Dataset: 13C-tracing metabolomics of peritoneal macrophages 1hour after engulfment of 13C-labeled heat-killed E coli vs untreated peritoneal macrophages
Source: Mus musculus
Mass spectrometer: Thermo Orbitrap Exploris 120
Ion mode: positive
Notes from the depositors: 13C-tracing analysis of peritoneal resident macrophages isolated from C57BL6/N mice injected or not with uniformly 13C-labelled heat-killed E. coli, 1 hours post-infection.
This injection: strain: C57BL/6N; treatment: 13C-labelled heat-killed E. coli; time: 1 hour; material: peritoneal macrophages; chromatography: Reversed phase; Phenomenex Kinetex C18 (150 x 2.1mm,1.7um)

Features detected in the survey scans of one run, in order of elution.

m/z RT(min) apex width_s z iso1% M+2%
385.183 1.93 9.4e4 2 - - -
200.165 1.93 8.6e4 1 - - -
269.138 1.93 8.1e4 9 - - -
241.144 1.93 7.2e4 4 - - -
132.531 1.93 3.8e5 12 - - -
367.173 1.93 2.9e5 3 - - -
362.217 1.93 1.9e5 2 - - -
389.251 1.93 1.6e5 1 - - -
187.729 1.93 1.4e5 4 - - -
367.269 1.93 1.2e5 2 - - -
428.771 1.93 1.1e5 9 - - -
441.277 1.93 1.0e5 9 - - -
318.191 1.93 8.3e4 2 - - -
354.932 1.93 7.4e4 16 - - -
226.180 1.94 8.5e5 2 1 22 -
244.191 1.94 7.2e5 2 1 18 -
289.138 1.94 4.1e5 3 2 32 -
266.173 1.94 1.9e5 2 - - -
420.290 1.94 1.5e5 8 - - -
384.296 1.94 1.5e5 2 - - -
135.081 1.94 1.4e5 1 - - -
354.136 1.94 1.3e5 7 - - -
416.264 1.94 1.1e5 10 - - -
144.138 1.94 8.6e4 2 - - -
167.216 1.94 6.8e5 3 - - -
333.425 1.94 6.3e5 3 - - -
205.017 1.94 3.7e5 12 - - -
369.264 1.94 2.6e5 2 - - -
151.112 1.94 2.4e5 2 - - -
435.307 1.94 2.1e5 10 - - -
309.652 1.94 1.9e5 2 - - -
166.714 1.94 1.8e5 2 - - -
301.285 1.94 1.8e5 1 - - -
166.213 1.94 1.7e5 3 - - -
175.169 1.94 1.7e5 2 - - -
331.418 1.94 1.6e5 4 - - -
332.421 1.94 1.6e5 3 - - -
224.012 1.94 1.4e5 13 - - -
181.122 1.94 9.5e4 10 - - -
484.268 1.94 8.9e4 6 - - -
302.657 1.94 8.9e4 4 - - -
433.308 1.94 6.8e4 4 - - -
414.281 1.94 6.8e4 4 - - -
405.285 1.95 1.6e6 2 1 23 -
482.324 1.95 1.6e6 4 1 27 -
434.305 1.95 1.1e6 9 2 57 -
230.106 1.95 8.1e5 2 2 26 -
422.311 1.95 7.5e5 2 1 24 -
230.248 1.95 6.1e5 2 1 16 -
250.619 1.95 5.5e5 2 2 21 -
421.265 1.95 4.7e5 9 - - -
526.314 1.95 3.4e5 11 - - -
443.241 1.95 2.6e5 2 1 23 -
290.269 1.95 2.4e5 2 - - -
450.343 1.95 1.9e5 2 - - -
413.266 1.95 1.6e5 9 - - -
209.013 1.95 1.6e5 5 - - -
406.758 1.95 1.4e5 11 - - -
459.204 1.95 1.3e5 1 - - -
379.724 1.95 1.1e5 2 - - -
318.300 1.95 1.1e5 1 - - -
259.190 1.95 9.5e4 7 - - -
255.159 1.95 9.5e4 5 - - -
500.277 1.95 9.4e4 2 - - -
165.991 1.95 9.3e4 15 - - -
419.766 1.95 7.8e4 5 - - -
445.771 1.95 7.2e4 4 - - -
112.520 1.95 3.5e5 5 - - -
391.284 1.95 2.7e5 9 1 30 -
186.222 1.95 2.4e5 2 - - -
186.131 1.95 2.1e5 9 - - -
510.392 1.95 1.7e5 5 - - -
432.764 1.95 1.1e5 9 - - -
471.240 1.95 9.1e4 3 - - -
424.242 1.95 8.5e4 6 - - -
285.290 1.95 8.4e4 1 - - -
504.345 1.95 7.0e4 6 - - -
408.257 1.96 9.4e5 9 2 27 -
415.261 1.96 5.3e5 10 - - -
110.023 1.96 3.1e5 5 - - -
402.735 1.96 2.8e5 9 - - -
550.387 1.96 2.1e5 4 - - -
441.811 1.96 1.9e5 9 - - -
610.335 1.96 1.7e5 15 - - -
211.169 1.96 1.4e5 8 - - -
353.654 1.96 1.2e5 6 - - -
272.258 1.96 9.3e4 1 - - -
288.253 1.96 8.4e4 2 - - -
420.764 1.96 8.7e5 11 - - -
245.211 1.96 2.5e5 4 - - -
422.274 1.96 2.0e5 8 - - -
411.740 1.96 1.7e5 8 - - -
398.732 1.96 1.6e5 9 2 59 -
311.222 1.96 1.4e5 13 - - -
860.510 1.96 9.0e4 10 - - -
784.583 1.96 8.5e4 3 - - -
527.297 1.96 8.1e4 2 - - -
249.221 1.96 8.1e4 2 - - -
311.147 1.96 7.8e4 6 - - -
392.732 1.96 7.3e4 4 - - -
389.727 1.97 4.4e5 9 - - -
394.301 1.97 4.2e5 9 1 15 -
400.748 1.97 1.9e5 8 - - -
316.660 1.97 1.7e5 2 - - -
480.721 1.97 1.4e5 8 2 61 -
401.268 1.97 1.1e5 9 - - -
478.329 1.97 1.1e5 8 - - -
638.367 1.97 9.0e4 9 - - -
443.756 1.97 7.9e4 3 - - -
185.154 1.97 7.8e4 2 - - -
296.146 1.97 5.7e5 2 2 46 -
227.201 1.97 3.7e5 3 1 18 -
288.290 1.97 2.5e5 2 - - -
415.763 1.97 2.3e5 8 - - -
388.342 1.97 1.7e5 7 - - -
278.610 1.97 1.5e5 10 - - -
304.285 1.97 1.2e5 1 - - -
527.317 1.97 1.2e5 11 - - -
219.195 1.97 1.1e5 1 - - -
200.237 1.97 1.0e5 2 - - -
384.290 1.97 1.0e5 1 - - -
493.729 1.97 9.8e4 7 - - -
263.125 1.97 9.1e4 3 - - -
421.772 1.97 3.3e5 7 - - -
518.322 1.97 2.8e5 2 1 31 -
254.148 1.97 1.5e5 8 - - -
407.258 1.97 1.5e5 7 - - -
215.164 1.97 1.4e5 3 - - -
397.238 1.97 1.1e5 5 - - -
385.724 1.97 1.1e5 8 - - -
293.211 1.97 1.1e5 15 - - -
624.351 1.97 1.0e5 12 - - -
397.324 1.97 8.3e4 9 - - -
455.827 1.97 8.1e4 7 - - -
258.170 1.97 7.3e4 2 - - -
334.186 1.97 6.8e4 1 - - -
335.219 1.98 2.3e5 8 - - -
163.991 1.98 1.6e5 13 - - -
381.188 1.98 1.5e5 4 - - -
442.312 1.98 1.2e5 8 - - -
433.799 1.98 9.8e4 8 - - -
255.195 1.98 9.1e4 5 - - -
108.023 1.98 7.1e4 5 - - -
230.248 1.98 1.1e6 2 1 15 -
227.164 1.98 4.3e5 2 - - -
209.154 1.98 2.7e5 2 - - -
112.520 1.98 2.5e5 2 - - -
442.338 1.98 2.1e5 2 - - -
400.766 1.98 2.0e5 6 - - -
446.239 1.98 1.9e5 3 - - -
214.253 1.98 1.7e5 2 - - -
423.740 1.98 1.5e5 6 - - -
154.993 1.98 1.3e5 6 - - -
447.293 1.98 1.2e5 2 - - -
316.285 1.98 1.1e5 4 - - -
653.386 1.98 9.4e4 13 - - -
452.277 1.98 8.1e4 9 - - -
451.194 1.99 2.1e5 2 - - -
351.214 1.99 2.1e5 11 - - -
214.180 1.99 1.4e5 2 - - -
338.267 1.99 1.2e5 2 - - -
408.349 1.99 1.1e5 11 - - -
110.523 1.99 1.1e5 3 - - -
414.764 1.99 1.1e5 7 - - -
225.108 1.99 9.8e4 1 - - -
216.141 1.99 8.1e4 9 - - -
251.201 1.99 7.0e4 14 - - -
343.296 1.99 1.2e6 2 1 17 -
365.277 1.99 5.3e5 2 1 21 -
390.229 1.99 2.2e5 9 - - -
336.278 1.99 1.3e5 12 - - -
346.259 1.99 1.1e5 11 - - -
392.756 1.99 8.6e4 9 - - -
240.232 1.99 7.8e4 1 - - -
441.246 1.99 7.0e4 1 - - -
167.107 1.99 6.6e4 3 - - -
213.600 2.00 1.4e6 2 2 19 -
299.110 2.00 7.3e5 2 1 16 -
234.114 2.00 5.1e5 2 2 25 -
163.112 2.00 4.2e5 2 - - -
426.194 2.00 3.7e5 2 1 21 26
398.842 2.00 3.6e5 12 - - -
385.167 2.00 3.4e5 2 - - -
204.595 2.00 1.5e5 1 - - -
348.274 2.00 1.4e5 2 - - -
339.289 2.00 1.3e5 3 - - -
364.269 2.00 9.4e4 10 - - -
235.131 2.00 9.3e4 3 - - -
253.180 2.00 7.8e4 4 - - -
313.237 2.00 1.3e6 2 1 17 -
407.847 2.00 3.6e5 12 - - -
277.128 2.00 3.4e5 2 - - -
277.216 2.00 1.7e5 2 - - -
322.186 2.00 1.7e5 1 - - -
235.114 2.00 1.5e5 2 - - -
195.138 2.00 1.5e5 3 - - -
214.600 2.00 1.5e5 1 - - -
790.559 2.00 1.1e5 11 - - -
369.225 2.00 9.9e4 10 - - -
250.619 2.00 9.8e4 1 - - -
